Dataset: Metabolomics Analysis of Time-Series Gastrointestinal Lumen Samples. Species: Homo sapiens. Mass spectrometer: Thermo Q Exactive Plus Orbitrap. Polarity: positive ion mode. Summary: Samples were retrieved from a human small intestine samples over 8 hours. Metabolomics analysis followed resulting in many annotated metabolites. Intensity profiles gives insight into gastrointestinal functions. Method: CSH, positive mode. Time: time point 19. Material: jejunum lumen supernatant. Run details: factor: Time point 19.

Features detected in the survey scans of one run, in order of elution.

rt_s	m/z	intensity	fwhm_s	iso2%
767	530.8628	9.5e4	6	-
768	602.8625	1.8e5	10	-
768	164.9213	1.3e5	10	-
768	712.8373	1.0e5	6	-
768	780.8251	8.4e4	8	-
769	135.1021	4.8e5	31	-
769	157.0842	9.9e4	9	-
769	218.9208	9.6e4	12	-
769	482.8585	9.2e4	10	-
769	440.8712	8.7e4	7	-
770	534.8749	2.6e5	13	-
770	492.8860	1.9e5	12	-
770	196.1808	1.7e5	7	-
770	198.1960	1.3e5	9	-
770	156.0428	9.3e4	9	-
770	466.8871	2.7e5	14	-
770	592.8343	8.4e4	2	-
772	214.0301	3.2e5	5	-
772	213.2326	9.0e4	5	-
777	135.1021	4.5e5	2	-
777	476.8420	9.6e4	7	-
